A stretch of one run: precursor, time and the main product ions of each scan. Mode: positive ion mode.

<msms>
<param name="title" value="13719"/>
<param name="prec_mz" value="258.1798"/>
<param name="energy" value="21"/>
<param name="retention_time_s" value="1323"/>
<masses>258.179 208.043 196.005 129.951</masses>
<heights>1.000 0.044 0.089 0.053</heights>
</msms>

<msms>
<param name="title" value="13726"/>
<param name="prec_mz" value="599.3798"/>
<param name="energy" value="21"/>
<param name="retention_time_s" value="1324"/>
<masses>599.380 585.976 344.986 243.151 221.139 177.112 133.086</masses>
<heights>1.000 0.052 0.044 0.069 0.115 0.109 0.268</heights>
</msms>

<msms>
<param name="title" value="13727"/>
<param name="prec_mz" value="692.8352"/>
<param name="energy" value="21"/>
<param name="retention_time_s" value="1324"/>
<masses>558.462 308.958 226.952 216.925 195.122 175.863 127.059</masses>
<heights>0.726 0.535 0.816 1.000 0.615 0.681 0.714</heights>
</msms>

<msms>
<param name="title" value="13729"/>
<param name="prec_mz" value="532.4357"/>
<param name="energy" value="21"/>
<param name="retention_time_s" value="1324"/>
<masses>524.824 300.230 278.942 177.112 142.122 140.860 133.086 122.155 103.976 91.937 89.060 88.951 87.044 72.075</masses>
<heights>0.449 0.365 0.366 0.320 0.395 0.331 0.616 0.352 0.310 0.309 1.000 0.314 0.328 0.361</heights>
</msms>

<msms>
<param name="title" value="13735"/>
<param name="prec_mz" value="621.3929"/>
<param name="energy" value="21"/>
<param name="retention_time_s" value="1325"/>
<masses>621.392 612.875 461.089 199.126 184.024 177.112 133.086</masses>
<heights>1.000 0.077 0.053 0.067 0.062 0.154 0.224</heights>
</msms>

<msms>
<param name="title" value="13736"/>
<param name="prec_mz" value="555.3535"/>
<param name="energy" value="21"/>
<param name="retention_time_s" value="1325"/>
<masses>547.842 371.228 277.033 242.872 219.007 216.923 133.086</masses>
<heights>0.909 0.756 0.377 0.385 0.435 1.000 0.735</heights>
</msms>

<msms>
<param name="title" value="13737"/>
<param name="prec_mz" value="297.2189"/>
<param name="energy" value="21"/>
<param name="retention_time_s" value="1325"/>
<masses>297.219 208.189 207.186 126.111 125.107 110.911 90.977</masses>
<heights>1.000 0.330 0.074 0.078 0.152 0.036 0.044</heights>
</msms>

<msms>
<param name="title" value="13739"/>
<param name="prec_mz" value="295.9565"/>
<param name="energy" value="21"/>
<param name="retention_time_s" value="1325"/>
<masses>295.956 280.916 264.774 207.186 125.107 90.977</masses>
<heights>0.062 0.016 0.015 1.000 0.455 0.198</heights>
</msms>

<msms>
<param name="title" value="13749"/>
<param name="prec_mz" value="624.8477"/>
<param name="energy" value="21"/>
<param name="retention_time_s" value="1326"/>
<masses>619.671 369.122 338.112 239.095 232.155 221.084 216.924 199.829 166.135 158.964 133.086 121.865 88.112 70.880</masses>
<heights>0.351 0.336 0.316 0.665 0.334 0.370 0.441 0.348 0.330 0.386 0.395 0.315 1.000 0.361</heights>
</msms>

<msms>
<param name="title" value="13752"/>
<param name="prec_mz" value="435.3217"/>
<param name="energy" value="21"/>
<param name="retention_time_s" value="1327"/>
<masses>407.940 385.193 317.393 192.121 186.136 92.033 70.987</masses>
<heights>0.808 0.832 0.842 1.000 0.850 0.858 0.793</heights>
</msms>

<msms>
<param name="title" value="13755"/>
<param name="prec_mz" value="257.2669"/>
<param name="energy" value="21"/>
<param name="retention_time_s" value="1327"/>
<masses>257.267 195.013 111.052</masses>
<heights>1.000 0.047 0.018</heights>
</msms>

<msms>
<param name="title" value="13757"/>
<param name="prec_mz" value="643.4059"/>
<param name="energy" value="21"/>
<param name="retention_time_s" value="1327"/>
<masses>643.405 523.827 429.695 203.085 177.113</masses>
<heights>1.000 0.049 0.051 0.204 0.097</heights>
</msms>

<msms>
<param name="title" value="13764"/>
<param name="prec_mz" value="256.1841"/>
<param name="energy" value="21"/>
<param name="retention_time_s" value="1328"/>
<masses>256.184 207.186 194.009 125.107 120.003</masses>
<heights>1.000 0.005 0.067 0.006 0.020</heights>
</msms>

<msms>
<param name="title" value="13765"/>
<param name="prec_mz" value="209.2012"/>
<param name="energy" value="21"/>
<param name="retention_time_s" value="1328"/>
<masses>209.201 149.023</masses>
<heights>1.000 0.018</heights>
</msms>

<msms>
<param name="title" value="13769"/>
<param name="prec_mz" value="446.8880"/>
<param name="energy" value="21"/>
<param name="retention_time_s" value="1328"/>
<masses>305.678 246.120 174.938 104.141 103.997 83.111</masses>
<heights>0.573 0.554 1.000 0.536 0.556 0.534</heights>
</msms>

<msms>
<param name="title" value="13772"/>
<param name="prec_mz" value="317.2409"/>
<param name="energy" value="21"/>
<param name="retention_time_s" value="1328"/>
<masses>240.730 120.003 102.128 93.957</masses>
<heights>0.390 0.579 1.000 0.371</heights>
</msms>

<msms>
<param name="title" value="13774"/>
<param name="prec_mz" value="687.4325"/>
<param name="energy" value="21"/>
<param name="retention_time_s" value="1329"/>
<masses>687.431 461.402 415.157 359.063 177.112 133.086 89.060</masses>
<heights>1.000 0.108 0.087 0.092 0.101 0.327 0.301</heights>
</msms>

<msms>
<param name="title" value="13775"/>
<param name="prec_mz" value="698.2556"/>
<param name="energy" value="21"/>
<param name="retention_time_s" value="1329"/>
<masses>698.260 432.038 410.698 311.131 295.103 239.094 231.269 225.043 221.085 139.100</masses>
<heights>1.000 0.211 0.202 0.236 0.408 0.255 0.266 0.371 0.406 0.257</heights>
</msms>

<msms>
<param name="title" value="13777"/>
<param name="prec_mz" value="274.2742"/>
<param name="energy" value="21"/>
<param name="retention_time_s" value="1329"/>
<masses>274.274 200.802 134.134</masses>
<heights>1.000 0.047 0.059</heights>
</msms>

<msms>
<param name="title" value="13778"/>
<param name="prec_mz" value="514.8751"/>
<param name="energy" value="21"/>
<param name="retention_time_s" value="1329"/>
<masses>500.282 242.927 213.267 197.788 159.193</masses>
<heights>1.000 0.979 0.761 0.764 0.824</heights>
</msms>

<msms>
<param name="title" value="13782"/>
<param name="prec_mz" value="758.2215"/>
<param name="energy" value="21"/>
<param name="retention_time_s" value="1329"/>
<masses>758.221 503.106 429.089 415.036 359.028 355.069 344.975 341.017 299.061 281.051 239.095 225.043 221.084 149.045</masses>
<heights>1.000 0.117 0.121 0.134 0.129 0.096 0.041 0.040 0.318 0.169 0.060 0.055 0.059 0.072</heights>
</msms>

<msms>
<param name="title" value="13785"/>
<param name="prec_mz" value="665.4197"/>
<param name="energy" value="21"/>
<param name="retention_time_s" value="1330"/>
<masses>665.416 656.907 609.397 261.132 221.138 199.124 177.112 139.060</masses>
<heights>1.000 0.110 0.105 0.058 0.074 0.070 0.100 0.067</heights>
</msms>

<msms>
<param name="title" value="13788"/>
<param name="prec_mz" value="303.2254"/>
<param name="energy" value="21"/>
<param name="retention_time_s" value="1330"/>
<masses>203.085 102.128</masses>
<heights>1.000 0.737</heights>
</msms>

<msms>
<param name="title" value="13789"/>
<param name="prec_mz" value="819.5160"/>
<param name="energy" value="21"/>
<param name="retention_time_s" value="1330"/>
<masses>819.511 714.623 646.538 516.534 482.765 482.103 457.720 240.243 154.928 153.905 95.049 89.060</masses>
<heights>1.000 0.693 0.657 0.654 0.650 0.654 0.669 0.803 0.644 0.758 0.697 0.818</heights>
</msms>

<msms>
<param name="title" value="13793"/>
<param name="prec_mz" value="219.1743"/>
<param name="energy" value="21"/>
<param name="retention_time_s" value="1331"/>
<masses>219.174 172.201 125.003 84.103 69.007</masses>
<heights>1.000 0.032 0.036 0.032 0.030</heights>
</msms>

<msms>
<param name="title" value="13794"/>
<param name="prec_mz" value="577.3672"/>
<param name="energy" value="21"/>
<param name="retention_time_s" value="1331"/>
<masses>577.367 568.854 476.708 408.377 404.754 385.993 381.388 221.139 199.125 177.112 133.086</masses>
<heights>1.000 0.103 0.048 0.057 0.058 0.043 0.056 0.123 0.072 0.104 0.240</heights>
</msms>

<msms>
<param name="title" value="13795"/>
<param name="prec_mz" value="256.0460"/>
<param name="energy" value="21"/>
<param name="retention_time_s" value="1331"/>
<masses>256.046 194.009 174.106 125.107 120.003</masses>
<heights>1.000 0.622 0.043 0.055 0.195</heights>
</msms>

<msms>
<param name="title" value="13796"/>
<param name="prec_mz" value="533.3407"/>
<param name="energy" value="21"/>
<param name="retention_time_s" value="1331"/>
<masses>533.341 525.326 524.821 445.687 243.152 224.835 177.112 133.086</masses>
<heights>1.000 0.115 0.130 0.117 0.113 0.103 0.177 0.407</heights>
</msms>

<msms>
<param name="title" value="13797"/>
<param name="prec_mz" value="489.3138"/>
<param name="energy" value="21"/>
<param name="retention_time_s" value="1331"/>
<masses>489.313 480.801 377.188 350.804 177.112 167.919 133.086 124.070 97.958 89.060 62.967</masses>
<heights>1.000 0.407 0.145 0.135 0.148 0.113 0.328 0.118 0.112 0.375 0.130</heights>
</msms>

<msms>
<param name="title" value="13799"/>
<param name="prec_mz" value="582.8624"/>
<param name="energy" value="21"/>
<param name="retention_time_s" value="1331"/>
<masses>521.225 422.486 342.320 221.929 220.188 198.936 183.955 168.093 160.898</masses>
<heights>0.794 0.974 0.838 0.961 0.773 0.774 1.000 0.938 0.934</heights>
</msms>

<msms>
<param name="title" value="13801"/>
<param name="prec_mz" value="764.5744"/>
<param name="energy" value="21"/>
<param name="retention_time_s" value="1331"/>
<masses>764.575 279.157 262.033 174.210 102.128 89.986</masses>
<heights>0.347 0.031 0.035 0.034 1.000 0.037</heights>
</msms>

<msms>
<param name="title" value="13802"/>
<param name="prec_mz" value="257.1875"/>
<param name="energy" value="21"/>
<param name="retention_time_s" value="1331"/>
<masses>257.188 208.188 196.005 195.012 179.011 150.146 146.831 104.054 59.020</masses>
<heights>1.000 0.017 0.028 0.066 0.015 0.016 0.018 0.017 0.018</heights>
</msms>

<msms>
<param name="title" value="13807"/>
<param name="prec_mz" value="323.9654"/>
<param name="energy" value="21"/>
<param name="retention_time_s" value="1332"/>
<masses>323.964 209.862 207.186 201.012 189.102 125.107 120.003</masses>
<heights>0.131 0.100 0.198 0.086 0.082 0.137 1.000</heights>
</msms>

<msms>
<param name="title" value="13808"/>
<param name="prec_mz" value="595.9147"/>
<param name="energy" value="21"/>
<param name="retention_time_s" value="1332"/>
<masses>591.437 572.352 423.674 228.753 156.071 151.937 100.964 97.103</masses>
<heights>1.000 0.846 0.877 0.890 0.793 0.772 0.809 0.811</heights>
</msms>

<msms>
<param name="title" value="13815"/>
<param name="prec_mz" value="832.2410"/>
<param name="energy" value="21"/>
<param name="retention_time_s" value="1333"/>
<masses>832.235 533.871 415.037 378.038 375.701 367.115 355.070 299.062 286.098 281.052 239.094 221.085 193.952</masses>
<heights>1.000 0.095 0.162 0.076 0.076 0.090 0.823 0.141 0.084 0.160 0.122 0.129 0.074</heights>
</msms>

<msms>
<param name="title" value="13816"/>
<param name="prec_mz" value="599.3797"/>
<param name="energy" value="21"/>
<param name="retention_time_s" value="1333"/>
<masses>599.379 579.598 541.357 490.749 441.791 294.012 177.112 133.086</masses>
<heights>1.000 0.064 0.058 0.071 0.060 0.060 0.144 0.190</heights>
</msms>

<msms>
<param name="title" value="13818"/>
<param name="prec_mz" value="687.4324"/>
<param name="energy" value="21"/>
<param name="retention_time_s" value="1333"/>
<masses>687.432 677.140 559.044 203.085 177.113</masses>
<heights>1.000 0.084 0.099 0.509 0.113</heights>
</msms>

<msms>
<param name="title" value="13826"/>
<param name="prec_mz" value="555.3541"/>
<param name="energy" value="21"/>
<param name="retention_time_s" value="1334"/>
<masses>555.353 547.342 374.985 341.421 199.125 177.112 133.086</masses>
<heights>1.000 0.090 0.088 0.091 0.104 0.089 0.332</heights>
</msms>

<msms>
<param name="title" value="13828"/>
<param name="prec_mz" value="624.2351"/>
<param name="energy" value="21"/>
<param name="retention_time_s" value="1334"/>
<masses>624.237 295.104 221.085 181.892 133.839 88.112 80.992</masses>
<heights>1.000 0.447 0.814 0.436 0.429 0.721 0.453</heights>
</msms>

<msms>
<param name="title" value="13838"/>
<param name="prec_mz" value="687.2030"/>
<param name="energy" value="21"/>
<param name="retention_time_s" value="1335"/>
<masses>687.199 561.321 465.257 438.239 133.086 89.060</masses>
<heights>1.000 0.195 0.198 0.177 0.283 0.542</heights>
</msms>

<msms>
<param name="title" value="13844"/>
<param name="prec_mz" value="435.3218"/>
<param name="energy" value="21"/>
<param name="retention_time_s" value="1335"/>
<masses>359.193 169.719 133.216 114.612 94.344 92.204 87.524 75.254 71.179 66.600 61.223</masses>
<heights>0.896 1.000 0.868 0.851 0.847 0.942 0.868 0.845 0.796 0.960 0.928</heights>
</msms>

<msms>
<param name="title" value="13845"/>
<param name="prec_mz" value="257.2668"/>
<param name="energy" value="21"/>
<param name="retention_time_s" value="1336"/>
<masses>257.267 242.068 195.013 192.074 187.847 173.029 139.060 130.982</masses>
<heights>1.000 0.018 0.047 0.019 0.021 0.026 0.022 0.024</heights>
</msms>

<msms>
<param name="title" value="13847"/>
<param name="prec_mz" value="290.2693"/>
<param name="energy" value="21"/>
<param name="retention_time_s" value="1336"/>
<masses>290.269 247.350 198.845 195.314 174.585 151.426 86.994</masses>
<heights>1.000 0.097 0.089 0.095 0.090 0.088 0.085</heights>
</msms>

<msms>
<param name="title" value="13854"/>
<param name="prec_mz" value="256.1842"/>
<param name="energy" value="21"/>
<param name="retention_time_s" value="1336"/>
<masses>256.184 194.009 157.080 125.107 120.003</masses>
<heights>1.000 0.084 0.006 0.008 0.012</heights>
</msms>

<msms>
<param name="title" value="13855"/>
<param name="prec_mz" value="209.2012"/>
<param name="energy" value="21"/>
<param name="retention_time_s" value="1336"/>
<masses>209.201 202.078 149.023</masses>
<heights>1.000 0.020 0.021</heights>
</msms>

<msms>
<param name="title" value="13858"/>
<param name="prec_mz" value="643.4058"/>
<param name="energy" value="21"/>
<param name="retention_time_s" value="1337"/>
<masses>643.406 530.042 507.905 294.876 293.346 280.847 253.988 230.864 202.078 177.112 167.034 135.087</masses>
<heights>1.000 0.086 0.087 0.079 0.079 0.080 0.082 0.080 0.456 0.135 0.074 0.078</heights>
</msms>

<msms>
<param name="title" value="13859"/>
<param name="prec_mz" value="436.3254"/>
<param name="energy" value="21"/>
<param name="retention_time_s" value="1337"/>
<masses>407.925 403.289 300.893 260.941 258.077 204.211 202.078 200.852 194.168 164.921 160.957 59.036</masses>
<heights>0.149 0.151 0.147 0.149 0.161 0.135 1.000 0.142 0.137 0.351 0.171 0.141</heights>
</msms>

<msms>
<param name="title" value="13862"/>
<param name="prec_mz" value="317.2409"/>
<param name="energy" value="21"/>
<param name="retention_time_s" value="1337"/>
<masses>161.019 120.003 102.128 98.101 88.960 64.017</masses>
<heights>0.230 0.477 1.000 0.238 0.235 0.208</heights>
</msms>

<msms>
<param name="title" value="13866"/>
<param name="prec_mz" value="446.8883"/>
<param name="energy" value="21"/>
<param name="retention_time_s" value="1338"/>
<masses>289.966 203.086 174.939 149.024 125.984 96.106</masses>
<heights>0.721 0.950 1.000 0.900 0.684 0.733</heights>
</msms>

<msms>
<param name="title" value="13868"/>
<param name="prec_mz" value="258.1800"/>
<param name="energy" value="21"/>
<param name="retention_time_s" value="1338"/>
<masses>258.179 202.078 196.006 104.868 102.888</masses>
<heights>1.000 0.483 0.124 0.063 0.068</heights>
</msms>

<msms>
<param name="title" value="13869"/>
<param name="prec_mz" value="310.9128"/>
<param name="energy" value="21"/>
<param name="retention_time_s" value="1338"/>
<masses>207.186 202.078 138.129 125.107</masses>
<heights>1.000 0.561 0.101 0.534</heights>
</msms>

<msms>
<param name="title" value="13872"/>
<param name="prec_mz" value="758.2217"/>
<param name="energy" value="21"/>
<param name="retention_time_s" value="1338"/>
<masses>758.221 503.108 429.088 415.036 359.029 355.070 341.018 299.062 281.051 239.094 225.043 221.084 184.073 149.045</masses>
<heights>1.000 0.105 0.117 0.157 0.178 0.131 0.105 0.223 0.172 0.038 0.038 0.089 0.717 0.076</heights>
</msms>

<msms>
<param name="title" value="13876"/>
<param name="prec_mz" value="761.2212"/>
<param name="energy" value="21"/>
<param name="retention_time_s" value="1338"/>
<masses>761.220 202.078 185.077 184.073 86.096</masses>
<heights>0.035 0.025 0.052 1.000 0.014</heights>
</msms>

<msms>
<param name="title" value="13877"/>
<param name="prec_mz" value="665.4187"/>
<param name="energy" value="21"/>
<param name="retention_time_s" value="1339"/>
<masses>665.415 609.396 606.978 492.723 407.286 259.977 140.018</masses>
<heights>1.000 0.164 0.104 0.097 0.104 0.117 0.109</heights>
</msms>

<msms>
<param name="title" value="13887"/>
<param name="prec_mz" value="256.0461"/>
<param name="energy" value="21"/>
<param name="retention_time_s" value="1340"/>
<masses>256.046 202.078 194.009 125.107 120.003</masses>
<heights>1.000 0.117 0.600 0.047 0.081</heights>
</msms>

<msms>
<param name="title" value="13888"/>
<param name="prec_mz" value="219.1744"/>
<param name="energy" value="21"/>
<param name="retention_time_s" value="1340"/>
<masses>219.174 202.077 151.957 135.867 111.862 109.980 105.944</masses>
<heights>1.000 0.237 0.036 0.035 0.039 0.033 0.032</heights>
</msms>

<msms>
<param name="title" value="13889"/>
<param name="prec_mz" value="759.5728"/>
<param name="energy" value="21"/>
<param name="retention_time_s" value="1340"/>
<masses>759.569 504.108 430.088 429.089 415.036 360.029 355.070 300.062 299.062 281.051 202.078 185.077 184.073 149.045</masses>
<heights>0.229 0.073 0.068 0.080 0.099 0.070 0.077 0.106 0.219 0.126 0.162 0.093 1.000 0.072</heights>
</msms>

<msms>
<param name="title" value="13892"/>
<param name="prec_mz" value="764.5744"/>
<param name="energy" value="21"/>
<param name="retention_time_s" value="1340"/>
<masses>764.573 745.483 213.766 203.083 202.078 120.005 102.128</masses>
<heights>0.354 0.081 0.084 0.075 0.469 0.070 1.000</heights>
</msms>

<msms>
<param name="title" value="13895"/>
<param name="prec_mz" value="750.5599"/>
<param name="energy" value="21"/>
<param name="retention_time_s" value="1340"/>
<masses>750.559 712.089 564.043 486.524 302.343 239.256 202.077 118.030 88.112 85.122</masses>
<heights>0.584 0.114 0.134 0.141 0.135 0.131 0.662 0.136 1.000 0.121</heights>
</msms>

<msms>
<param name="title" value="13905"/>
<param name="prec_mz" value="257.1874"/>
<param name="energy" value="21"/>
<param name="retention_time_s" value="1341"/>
<masses>257.187 203.085 202.078 196.005 195.013 148.095 148.088 78.965</masses>
<heights>1.000 0.023 0.117 0.037 0.049 0.023 0.024 0.021</heights>
</msms>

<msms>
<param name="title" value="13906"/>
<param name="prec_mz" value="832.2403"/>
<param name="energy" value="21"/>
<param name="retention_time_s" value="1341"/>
<masses>807.978 650.293 596.366 534.210 416.037 356.070 355.070 353.835 341.017 315.957 300.063 299.061 221.085 202.078</masses>
<heights>0.243 0.197 0.184 0.212 0.206 0.500 0.606 0.185 0.216 0.202 0.244 0.333 0.233 1.000</heights>
</msms>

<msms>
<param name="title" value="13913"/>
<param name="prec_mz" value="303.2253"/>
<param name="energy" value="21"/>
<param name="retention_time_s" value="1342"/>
<masses>269.029 203.085 146.119 126.915 102.128 89.061 60.057</masses>
<heights>0.150 0.854 0.156 0.187 1.000 0.138 0.124</heights>
</msms>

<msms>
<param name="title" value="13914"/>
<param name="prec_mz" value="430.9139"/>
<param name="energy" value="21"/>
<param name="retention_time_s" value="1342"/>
<masses>430.917 246.040 213.192 203.085 158.964 93.079 53.004</masses>
<heights>0.213 0.164 0.177 0.926 1.000 0.140 0.163</heights>
</msms>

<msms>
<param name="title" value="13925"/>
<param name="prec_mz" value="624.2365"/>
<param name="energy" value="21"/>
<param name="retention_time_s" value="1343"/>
<masses>624.236 489.188 341.666 330.054 239.095 229.145 214.185 95.863</masses>
<heights>1.000 0.287 0.312 0.290 0.459 0.281 0.292 0.268</heights>
</msms>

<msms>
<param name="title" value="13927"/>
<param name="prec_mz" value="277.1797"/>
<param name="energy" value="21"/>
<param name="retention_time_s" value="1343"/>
<masses>277.179 235.170 221.118 158.862 84.081 64.901</masses>
<heights>1.000 0.074 0.156 0.056 0.059 0.064</heights>
</msms>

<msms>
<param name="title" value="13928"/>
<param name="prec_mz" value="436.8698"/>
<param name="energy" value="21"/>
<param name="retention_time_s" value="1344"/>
<masses>407.266 369.305 300.895 255.139 231.922 203.086 184.050 164.921 91.046 60.920</masses>
<heights>0.146 0.130 0.421 0.130 0.146 1.000 0.160 0.523 0.153 0.139</heights>
</msms>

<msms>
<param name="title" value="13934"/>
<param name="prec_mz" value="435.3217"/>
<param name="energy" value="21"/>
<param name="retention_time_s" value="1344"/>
<masses>316.017 284.981 210.955 157.285 137.221 93.844 90.701 86.739 79.460 67.720 66.111 65.468 61.460</masses>
<heights>0.876 0.702 0.793 0.785 0.677 0.764 0.654 0.783 0.781 0.726 0.691 0.674 1.000</heights>
</msms>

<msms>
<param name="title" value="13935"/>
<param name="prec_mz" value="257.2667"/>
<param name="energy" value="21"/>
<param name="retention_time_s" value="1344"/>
<masses>257.267 223.971 195.012 167.940 96.900 77.909 72.991</masses>
<heights>1.000 0.021 0.041 0.020 0.022 0.019 0.023</heights>
</msms>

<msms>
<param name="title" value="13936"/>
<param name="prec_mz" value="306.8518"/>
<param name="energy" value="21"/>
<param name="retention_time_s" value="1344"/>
<masses>306.852 203.086 194.227 165.814 164.921</masses>
<heights>1.000 0.496 0.087 0.103 0.672</heights>
</msms>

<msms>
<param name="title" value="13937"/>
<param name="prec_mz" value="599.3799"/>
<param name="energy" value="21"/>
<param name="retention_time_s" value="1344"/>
<masses>599.380 397.416 397.168 350.277 161.153 139.004 133.086</masses>
<heights>1.000 0.303 0.291 0.266 0.273 0.326 0.286</heights>
</msms>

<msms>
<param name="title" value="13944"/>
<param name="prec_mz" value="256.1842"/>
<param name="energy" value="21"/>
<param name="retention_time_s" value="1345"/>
<masses>256.184 194.009 157.079 125.107 120.003</masses>
<heights>1.000 0.106 0.006 0.009 0.006</heights>
</msms>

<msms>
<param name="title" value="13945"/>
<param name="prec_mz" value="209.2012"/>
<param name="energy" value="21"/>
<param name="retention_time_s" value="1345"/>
<masses>209.201 149.023</masses>
<heights>1.000 0.019</heights>
</msms>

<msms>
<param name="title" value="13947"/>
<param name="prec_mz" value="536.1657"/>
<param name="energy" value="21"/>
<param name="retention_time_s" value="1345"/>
<masses>536.165 468.537 415.036 299.062</masses>
<heights>0.796 0.460 0.686 1.000</heights>
</msms>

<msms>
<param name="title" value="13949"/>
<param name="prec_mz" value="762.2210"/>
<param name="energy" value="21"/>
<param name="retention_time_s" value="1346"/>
<masses>762.222 577.516 518.725 377.803 322.220 299.062 202.066 185.077 184.073 179.142</masses>
<heights>0.232 0.183 0.038 0.042 0.044 0.046 0.084 0.141 1.000 0.041</heights>
</msms>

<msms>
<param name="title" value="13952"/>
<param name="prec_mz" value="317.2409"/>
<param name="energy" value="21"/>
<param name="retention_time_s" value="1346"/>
<masses>203.086 180.895 120.003 102.128 56.058</masses>
<heights>0.888 0.278 0.287 1.000 0.228</heights>
</msms>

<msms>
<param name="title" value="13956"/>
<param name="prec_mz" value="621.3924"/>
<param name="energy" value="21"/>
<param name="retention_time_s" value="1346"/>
<masses>621.392 605.042 410.350 358.965</masses>
<heights>1.000 0.181 0.180 0.170</heights>
</msms>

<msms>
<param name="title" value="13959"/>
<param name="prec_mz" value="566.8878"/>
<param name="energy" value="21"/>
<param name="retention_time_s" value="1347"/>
<masses>430.853 261.189 223.026 217.101 193.923 158.964 131.063 114.076 78.015</masses>
<heights>0.903 0.962 0.788 0.792 0.833 1.000 0.937 0.879 0.767</heights>
</msms>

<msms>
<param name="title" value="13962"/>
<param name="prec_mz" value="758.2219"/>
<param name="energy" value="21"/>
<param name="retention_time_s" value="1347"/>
<masses>758.221 503.107 429.087 415.037 359.028 355.070 341.018 299.061 281.051 239.095 225.044 221.084 184.074 149.045</masses>
<heights>1.000 0.067 0.116 0.149 0.079 0.079 0.064 0.258 0.137 0.052 0.040 0.063 0.240 0.080</heights>
</msms>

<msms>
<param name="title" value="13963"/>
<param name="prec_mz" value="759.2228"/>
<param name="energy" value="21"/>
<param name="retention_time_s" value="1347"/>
<masses>759.222 430.088 429.088 360.030 359.029 355.069 341.018 300.063 299.061 282.052 281.052 202.089 184.073 149.045</masses>
<heights>1.000 0.061 0.086 0.065 0.080 0.080 0.049 0.141 0.224 0.063 0.122 0.062 0.328 0.070</heights>
</msms>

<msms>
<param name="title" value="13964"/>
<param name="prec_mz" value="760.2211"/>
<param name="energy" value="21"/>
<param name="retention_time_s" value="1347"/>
<masses>760.222 505.107 431.087 417.038 361.026 301.060 300.063 299.061 281.051 225.043 221.085 202.089 184.073 149.045</masses>
<heights>0.750 0.046 0.055 0.047 0.052 0.067 0.041 0.099 0.057 0.041 0.067 0.049 1.000 0.056</heights>
</msms>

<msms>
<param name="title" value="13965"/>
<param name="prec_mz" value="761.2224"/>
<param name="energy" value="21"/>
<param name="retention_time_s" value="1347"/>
<masses>761.221 697.317 357.067 299.061 203.086 185.077 184.073 149.045 140.068</masses>
<heights>0.133 0.013 0.016 0.019 0.080 0.047 1.000 0.016 0.013</heights>
</msms>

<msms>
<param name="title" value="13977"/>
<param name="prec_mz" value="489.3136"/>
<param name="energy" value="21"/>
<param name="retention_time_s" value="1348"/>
<masses>489.315 175.021 93.071 79.002</masses>
<heights>1.000 0.522 0.549 0.518</heights>
</msms>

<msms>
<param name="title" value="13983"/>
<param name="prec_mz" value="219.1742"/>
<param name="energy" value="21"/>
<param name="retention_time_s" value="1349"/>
<masses>219.174 121.136</masses>
<heights>1.000 0.044</heights>
</msms>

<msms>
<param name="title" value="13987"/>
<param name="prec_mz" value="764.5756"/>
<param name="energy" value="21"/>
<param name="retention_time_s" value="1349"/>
<masses>764.579 252.917 210.054 203.083 202.078 178.893 102.128</masses>
<heights>0.256 0.142 0.143 0.216 0.881 0.132 1.000</heights>
</msms>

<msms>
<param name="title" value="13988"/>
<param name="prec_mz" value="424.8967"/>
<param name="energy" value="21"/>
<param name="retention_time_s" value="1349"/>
<masses>307.941 249.079 202.078 190.851 158.964 135.910 66.980</masses>
<heights>0.138 0.152 1.000 0.131 0.216 0.143 0.166</heights>
</msms>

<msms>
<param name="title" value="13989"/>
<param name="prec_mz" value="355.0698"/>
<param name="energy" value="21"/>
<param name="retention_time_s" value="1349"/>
<masses>355.070 285.009 208.839 203.081 202.077 202.067 165.022 147.997 121.083 73.047</masses>
<heights>1.000 0.201 0.106 0.126 0.615 0.145 0.117 0.102 0.132 0.210</heights>
</msms>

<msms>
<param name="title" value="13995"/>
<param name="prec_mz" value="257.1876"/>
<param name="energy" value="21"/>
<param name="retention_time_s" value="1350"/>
<masses>257.188 196.006 195.013 181.200 56.023</masses>
<heights>1.000 0.046 0.060 0.030 0.037</heights>
</msms>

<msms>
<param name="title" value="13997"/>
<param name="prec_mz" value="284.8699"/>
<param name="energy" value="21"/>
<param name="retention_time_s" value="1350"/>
<masses>284.870 257.149 203.084 202.078 164.921 162.863 88.076 75.933 66.039</masses>
<heights>0.396 0.090 0.128 0.553 1.000 0.107 0.092 0.091 0.104</heights>
</msms>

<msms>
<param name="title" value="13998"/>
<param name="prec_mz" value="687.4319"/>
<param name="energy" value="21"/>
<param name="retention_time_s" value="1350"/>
<masses>687.430 591.869 290.710 243.143 203.085 202.078 181.003 160.131 137.869</masses>
<heights>0.446 0.184 0.178 0.174 0.215 1.000 0.175 0.182 0.174</heights>
</msms>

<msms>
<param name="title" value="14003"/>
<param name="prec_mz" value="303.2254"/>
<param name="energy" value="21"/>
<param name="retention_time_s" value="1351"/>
<masses>276.337 267.265 203.082 202.078 162.922 154.089 133.872 129.927 125.002 102.127 60.027</masses>
<heights>0.147 0.140 0.221 1.000 0.158 0.144 0.153 0.145 0.143 0.730 0.138</heights>
</msms>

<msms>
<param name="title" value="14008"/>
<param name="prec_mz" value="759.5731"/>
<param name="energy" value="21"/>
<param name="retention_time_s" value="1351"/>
<masses>759.573 429.089 416.038 415.035 360.029 359.029 300.062 299.062 282.051 281.051 225.043 221.084 184.074 149.045</masses>
<heights>0.818 0.352 0.313 0.324 0.366 0.403 0.481 1.000 0.272 0.378 0.251 0.301 0.561 0.353</heights>
</msms>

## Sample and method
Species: Homo sapiens; human cytomegalovirus
Instrument: Thermo Orbitrap Exploris 240
Study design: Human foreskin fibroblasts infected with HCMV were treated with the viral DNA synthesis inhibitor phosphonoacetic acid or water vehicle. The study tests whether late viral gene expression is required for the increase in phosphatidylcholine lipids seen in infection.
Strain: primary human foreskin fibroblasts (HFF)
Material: cultured primary fibroblast cells
Time: 72 hours post infection
Dose: 100 ug/mL
Method: positive mode, reversed phase C18
Treatment: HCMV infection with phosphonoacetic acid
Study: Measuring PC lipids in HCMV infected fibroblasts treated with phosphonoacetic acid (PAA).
